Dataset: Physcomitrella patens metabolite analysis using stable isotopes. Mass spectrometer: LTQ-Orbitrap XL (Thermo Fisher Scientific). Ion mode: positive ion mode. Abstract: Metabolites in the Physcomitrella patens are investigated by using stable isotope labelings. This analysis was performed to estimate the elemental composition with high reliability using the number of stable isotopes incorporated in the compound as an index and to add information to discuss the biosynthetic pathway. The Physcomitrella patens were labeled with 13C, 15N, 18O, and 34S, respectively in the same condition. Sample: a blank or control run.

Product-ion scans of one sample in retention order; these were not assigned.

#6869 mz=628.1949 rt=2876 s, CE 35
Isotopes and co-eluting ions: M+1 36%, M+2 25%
- over 50%: 371.065 355.061
- 10 to 50%: 444.993 223.094 592.661 610.015 207.100 609.158
- up to 10%: 191.145 564.459 267.100 581.878 428.913 281.207 307.373 388.477 591.571 565.188

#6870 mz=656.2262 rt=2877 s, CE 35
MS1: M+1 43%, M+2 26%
- over 50%: 370.939 355.113
- 10 to 50%: 445.093 223.136 592.921 207.128 592.312
- up to 10%: 281.136 637.529 429.086 267.044 191.132 297.021 638.557 609.315 483.185 499.261 610.138

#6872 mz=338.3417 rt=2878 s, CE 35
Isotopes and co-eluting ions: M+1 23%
- over 50%: 321.248 303.335
- 10 to 50%: 322.378 240.232
- up to 10%: 268.250 149.194 226.216 212.230 205.232 191.238 156.186 296.324 109.140 142.130 111.147 167.038 195.187 153.164

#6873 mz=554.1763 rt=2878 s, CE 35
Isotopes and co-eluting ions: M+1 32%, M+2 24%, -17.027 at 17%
- over 50%: 371.046
- 10 to 50%: 536.512 535.783 535.025 518.409 519.085 509.171
- up to 10%: 227.263 508.196 491.207 473.321 480.550 354.960 490.062 534.384 426.262 207.228 479.206

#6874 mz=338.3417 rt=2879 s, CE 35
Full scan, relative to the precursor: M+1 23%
- over 50%: 322.325
- 10 to 50%: 321.397 303.343
- up to 10%: 255.274 135.106 226.258 199.211 254.277 111.113 150.150 185.213 156.180 136.152 191.180 142.188 297.267 123.140 268.321

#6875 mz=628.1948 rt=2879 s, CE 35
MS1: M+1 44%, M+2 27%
- over 50%: 370.962
- 10 to 50%: 592.609 355.109 445.006 223.128 610.194 207.155 609.283
- up to 10%: 564.239 191.079 267.061 591.694 565.139 297.040 375.328 429.065 608.398 281.104

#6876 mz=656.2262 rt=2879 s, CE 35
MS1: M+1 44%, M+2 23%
- over 50%: 370.923 355.167
- 10 to 50%: 445.031 592.576 223.124 207.163 483.403
- up to 10%: 267.160 429.058 637.414 609.430 281.055 453.856 499.262 191.154 296.796 638.379 610.427

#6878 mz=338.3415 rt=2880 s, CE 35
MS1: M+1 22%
- over 50%: 321.340 303.342
- up to 10%: 226.202 163.162 149.190 282.308 205.242 191.196 121.127 125.087 233.274 170.190 139.080 237.192 128.111 219.266

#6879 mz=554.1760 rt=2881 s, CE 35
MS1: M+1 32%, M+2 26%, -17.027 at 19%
- over 50%: 371.022
- 10 to 50%: 536.005 227.236 535.192 518.794 536.638 509.031 491.378
- up to 10%: 354.917 327.081 508.178 490.679 409.033 460.530 466.689 201.204 517.412 473.140

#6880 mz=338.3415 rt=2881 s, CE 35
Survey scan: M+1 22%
- over 50%: 322.299 304.359
- 10 to 50%: 321.322 303.316
- up to 10%: 135.127 226.210 149.184 212.268 164.179 240.289 156.195 170.155 297.323 192.158 142.157 121.082 125.165 219.274

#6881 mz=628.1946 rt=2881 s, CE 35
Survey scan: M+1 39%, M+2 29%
- over 50%: 370.974
- 10 to 50%: 355.179 592.669 223.119 445.006 609.530 207.175
- up to 10%: 564.192 610.366 267.135 591.788 191.143 546.983 240.733 225.138 429.044 321.362 307.323

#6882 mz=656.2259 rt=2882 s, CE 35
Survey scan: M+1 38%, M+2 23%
- over 50%: 370.969 355.228
- 10 to 50%: 444.998 223.052 592.734 483.313 207.067 267.031 499.285 296.943
- up to 10%: 609.410 454.176 428.900 610.202 610.802 455.252 637.454 425.196
